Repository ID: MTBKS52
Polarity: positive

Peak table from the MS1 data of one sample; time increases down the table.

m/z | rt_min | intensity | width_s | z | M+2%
561.224 | 11.23 | 5.1e1 | 4 | - | -
412.184 | 11.23 | 4.3e1 | 9 | - | -
141.964 | 11.23 | 3.3e1 | 5 | - | -
619.206 | 11.24 | 2.7e1 | 7 | - | -
111.524 | 11.24 | 2.5e1 | 37 | - | -
337.158 | 11.24 | 1.6e1 | 3 | - | -
632.147 | 11.25 | 4.7e1 | 13 | - | -
287.619 | 11.25 | 2.4e1 | 4 | - | -
240.092 | 11.25 | 2.3e1 | 6 | - | -
130.974 | 11.25 | 1.7e1 | 6 | - | -
128.954 | 11.26 | 2.5e1 | 6 | - | -
453.214 | 11.26 | 2.2e1 | 13 | - | -
638.153 | 11.26 | 1.7e1 | 6 | - | -
111.521 | 11.27 | 2.6e1 | 5 | - | -
182.967 | 11.27 | 1.8e1 | 5 | - | -
1152.401 | 11.27 | 1.3e1 | 4 | - | -
633.155 | 11.28 | 7.3e1 | 5 | 1 | 104
601.219 | 11.28 | 7.2e1 | 12 | - | -
596.264 | 11.28 | 4.3e1 | 5 | - | -
1052.550 | 11.28 | 1.6e1 | 6 | - | -
158.960 | 11.29 | 4.7e1 | 4 | - | -
636.158 | 11.29 | 3.1e1 | 12 | - | -
562.251 | 11.29 | 2.6e1 | 2 | - | -
577.176 | 11.29 | 1.4e1 | 5 | - | -
639.129 | 11.29 | 1.3e1 | 8 | - | -
1051.503 | 11.30 | 2.4e1 | 9 | - | -
113.016 | 11.30 | 1.4e1 | 8 | - | -
261.209 | 11.31 | 5.5e1 | 3 | - | -
637.153 | 11.31 | 4.7e1 | 9 | - | -
113.019 | 11.31 | 1.5e1 | 14 | - | -
117.960 | 11.31 | 1.4e1 | 4 | - | -
287.615 | 11.31 | 2.0e1 | 5 | - | -
497.275 | 11.32 | 7.6e1 | 16 | 1 | -
532.310 | 11.32 | 5.7e1 | 9 | - | -
240.097 | 11.32 | 1.8e1 | 6 | - | -
633.146 | 11.33 | 5.6e1 | 7 | - | -
482.287 | 11.33 | 4.1e1 | 10 | - | -
620.217 | 11.33 | 1.5e1 | 3 | - | -
354.250 | 11.34 | 6.6e1 | 10 | - | -
581.244 | 11.34 | 3.8e1 | 9 | - | -
140.994 | 11.34 | 1.6e1 | 5 | - | -
617.186 | 11.34 | 1.3e1 | 5 | - | -
130.013 | 11.35 | 1.5e1 | 4 | - | -
261.217 | 11.36 | 4.8e1 | 5 | - | -
500.237 | 11.36 | 2.7e1 | 8 | - | -
182.975 | 11.36 | 1.4e1 | 3 | - | -
633.159 | 11.37 | 5.7e1 | 5 | - | -
452.214 | 11.37 | 5.2e1 | 14 | - | -
112.520 | 11.37 | 1.3e1 | 6 | - | -
596.267 | 11.37 | 4.3e1 | 5 | - | -
110.022 | 11.37 | 2.6e1 | 17 | - | -
602.222 | 11.37 | 2.5e1 | 6 | - | -
1056.505 | 11.38 | 2.9e1 | 8 | - | -
602.213 | 11.38 | 2.5e1 | 6 | - | -
546.317 | 11.39 | 4.2e1 | 10 | - | -
560.329 | 11.39 | 3.8e1 | 4 | - | -
100.512 | 11.39 | 2.8e1 | 11 | - | -
619.200 | 11.41 | 2.0e1 | 6 | - | -
535.186 | 11.41 | 1.5e1 | 5 | - | -
1052.507 | 11.41 | 1.4e1 | 4 | - | -
701.311 | 11.42 | 2.3e1 | 6 | - | -
413.202 | 11.42 | 1.4e1 | 5 | - | -
638.119 | 11.42 | 1.2e1 | 4 | - | -
507.237 | 11.43 | 6.9e1 | 4 | - | -
141.955 | 11.43 | 2.5e1 | 5 | - | -
490.233 | 11.43 | 2.1e1 | 4 | - | -
288.618 | 11.43 | 1.4e1 | 7 | - | -
154.989 | 11.44 | 1.4e1 | 5 | - | -
505.222 | 11.45 | 3.1e1 | 7 | - | -
469.101 | 11.45 | 2.2e1 | 4 | - | -
558.125 | 11.45 | 2.0e1 | 5 | - | -
529.216 | 11.46 | 6.0e1 | 13 | - | -
471.208 | 11.46 | 4.9e1 | 10 | - | -
460.254 | 11.47 | 3.4e1 | 11 | - | -
259.200 | 11.47 | 2.1e1 | 3 | - | -
1011.399 | 11.47 | 1.6e1 | 5 | - | -
334.233 | 11.48 | 2.8e1 | 6 | - | -
143.962 | 11.48 | 2.1e1 | 6 | - | -
1027.459 | 11.48 | 1.6e1 | 2 | - | -
482.289 | 11.49 | 2.8e1 | 5 | - | -
112.522 | 11.49 | 1.9e1 | 4 | - | -
130.965 | 11.49 | 1.4e1 | 4 | - | -
269.169 | 11.49 | 1.4e1 | 5 | - | -
287.619 | 11.50 | 2.8e1 | 6 | - | -
130.014 | 11.50 | 1.6e1 | 7 | - | -
130.971 | 11.50 | 1.5e1 | 6 | - | -
577.179 | 11.51 | 1.7e1 | 3 | - | -
560.137 | 11.52 | 2.1e1 | 11 | - | -
287.114 | 11.52 | 1.4e1 | 6 | - | -
532.307 | 11.53 | 6.7e1 | 18 | 1 | -
546.317 | 11.53 | 5.0e1 | 4 | - | -
128.954 | 11.53 | 3.0e1 | 17 | - | -
530.219 | 11.53 | 1.8e1 | 4 | - | -
286.105 | 11.53 | 1.7e1 | 2 | - | -
508.239 | 11.53 | 2.7e1 | 4 | - | -
544.229 | 11.53 | 1.6e1 | 7 | - | -
111.523 | 11.54 | 2.6e1 | 21 | - | -
423.257 | 11.54 | 1.6e1 | 5 | - | -
467.087 | 11.54 | 1.5e1 | 6 | - | -
497.270 | 11.55 | 4.3e1 | 12 | - | -
539.249 | 11.55 | 3.6e1 | 4 | - | -
992.507 | 11.55 | 2.2e1 | 5 | - | -
259.197 | 11.55 | 2.1e1 | 5 | - | -
334.226 | 11.56 | 2.0e1 | 4 | - | -
336.241 | 11.57 | 7.3e1 | 7 | - | -
489.223 | 11.57 | 5.9e1 | 12 | - | -
560.343 | 11.57 | 5.8e1 | 7 | - | -
1051.516 | 11.57 | 4.5e1 | 7 | 1 | -
530.211 | 11.57 | 2.4e1 | 4 | - | -
412.193 | 11.57 | 1.9e1 | 4 | - | -
101.076 | 11.57 | 1.3e1 | 6 | - | -
111.982 | 11.57 | 1.3e1 | 4 | - | -
507.232 | 11.58 | 7.5e1 | 6 | - | -
505.213 | 11.58 | 2.6e1 | 3 | - | -
311.019 | 11.58 | 1.3e1 | 6 | - | -
452.213 | 11.59 | 3.9e1 | 4 | - | -
1052.543 | 11.59 | 2.7e1 | 7 | - | -
431.173 | 11.59 | 1.7e1 | 4 | - | -
130.966 | 11.59 | 1.4e1 | 4 | - | -
601.210 | 11.59 | 1.3e1 | 4 | - | -
139.989 | 11.59 | 3.7e1 | 29 | - | -
128.951 | 11.59 | 2.4e1 | 7 | - | -
500.235 | 11.59 | 2.2e1 | 4 | - | -
561.138 | 11.61 | 1.9e1 | 6 | - | -
650.156 | 11.61 | 1.7e1 | 3 | - | -
184.981 | 11.62 | 2.6e1 | 15 | - | -
515.290 | 11.63 | 1.7e1 | 3 | - | -
130.005 | 11.63 | 1.4e1 | 2 | - | -
568.179 | 11.64 | 1.9e1 | 4 | - | -
112.521 | 11.64 | 1.3e1 | 5 | - | -
354.253 | 11.64 | 5.3e1 | 7 | - | -
561.235 | 11.64 | 1.5e1 | 4 | - | -
580.247 | 11.65 | 4.1e1 | 8 | - | -
651.164 | 11.66 | 2.5e1 | 5 | 1 | 60
158.002 | 11.67 | 2.5e1 | 25 | - | -
571.190 | 11.67 | 1.6e1 | 7 | - | -
158.959 | 11.68 | 4.6e1 | 5 | - | -
599.268 | 11.68 | 1.4e1 | 7 | - | -
110.022 | 11.69 | 2.9e1 | 14 | - | -
280.224 | 11.70 | 4.6e1 | 12 | - | -
101.071 | 11.70 | 1.3e1 | 5 | - | -
139.991 | 11.70 | 3.8e1 | 9 | - | -
523.240 | 11.71 | 3.5e1 | 6 | - | -
141.959 | 11.72 | 3.6e1 | 8 | - | -
243.206 | 11.72 | 2.2e1 | 6 | - | -
128.956 | 11.72 | 1.8e1 | 4 | - | -
598.260 | 11.74 | 3.7e1 | 10 | - | -
338.257 | 11.75 | 3.9e1 | 5 | - | -
184.978 | 11.76 | 2.5e1 | 5 | - | -
366.344 | 11.76 | 1.5e1 | 4 | - | -
619.244 | 11.77 | 4.4e1 | 6 | - | -
130.969 | 11.77 | 2.3e1 | 15 | - | -
128.953 | 11.78 | 2.2e1 | 9 | - | -
454.255 | 11.78 | 1.8e1 | 3 | - | -
338.263 | 11.79 | 3.9e1 | 5 | - | -
143.963 | 11.81 | 2.8e1 | 14 | - | -
112.520 | 11.81 | 1.9e1 | 13 | - | -
158.965 | 11.82 | 5.4e1 | 8 | - | -
130.016 | 11.85 | 1.6e1 | 5 | - | -
145.954 | 11.86 | 1.5e1 | 3 | - | -
415.205 | 11.86 | 3.1e1 | 3 | - | -
471.220 | 11.86 | 2.5e1 | 5 | - | -
471.210 | 11.87 | 2.5e1 | 6 | - | -
113.018 | 11.87 | 1.7e1 | 14 | - | -
529.219 | 11.89 | 1.8e1 | 7 | - | -
158.003 | 11.92 | 2.8e1 | 18 | - | -
141.983 | 11.92 | 2.2e1 | 5 | - | -
115.968 | 11.92 | 2.1e1 | 17 | - | -
415.202 | 11.92 | 4.3e1 | 5 | - | -
141.960 | 11.95 | 3.0e1 | 5 | - | -
261.210 | 11.96 | 3.6e1 | 3 | - | -
112.521 | 11.96 | 2.2e1 | 10 | - | -
130.011 | 11.96 | 1.3e1 | 3 | - | -
142.992 | 11.96 | 1.2e1 | 4 | - | -
291.246 | 11.97 | 1.7e1 | 7 | - | -
165.985 | 11.97 | 1.3e1 | 5 | - | -
110.022 | 11.98 | 2.9e1 | 33 | - | -
529.206 | 11.98 | 1.5e1 | 4 | - | -
507.231 | 12.00 | 2.6e1 | 3 | - | -
128.950 | 12.00 | 1.8e1 | 8 | - | -
491.110 | 12.01 | 1.3e1 | 3 | - | -
445.284 | 12.02 | 3.1e1 | 6 | - | -
261.215 | 12.03 | 3.1e1 | 6 | - | -
101.073 | 12.03 | 1.2e1 | 10 | - | -
401.259 | 12.04 | 5.2e1 | 5 | - | -
101.076 | 12.04 | 1.4e1 | 4 | - | -
141.962 | 12.07 | 3.6e1 | 8 | - | -
115.969 | 12.08 | 2.1e1 | 11 | - | -
130.967 | 12.08 | 1.8e1 | 9 | - | -
128.954 | 12.08 | 2.1e1 | 4 | - | -
445.289 | 12.08 | 2.0e1 | 5 | - | -
241.879 | 12.08 | 1.4e1 | 5 | - | -
113.016 | 12.10 | 1.6e1 | 6 | - | -
161.092 | 12.10 | 1.2e1 | 2 | - | -
484.345 | 12.11 | 1.4e1 | 4 | - | -
262.136 | 12.13 | 2.9e1 | 7 | - | -
182.965 | 12.14 | 2.2e1 | 7 | - | -
579.249 | 12.15 | 6.1e1 | 13 | 1 | -
277.172 | 12.16 | 7.1e1 | 3 | - | -
158.961 | 12.16 | 5.3e1 | 33 | - | -
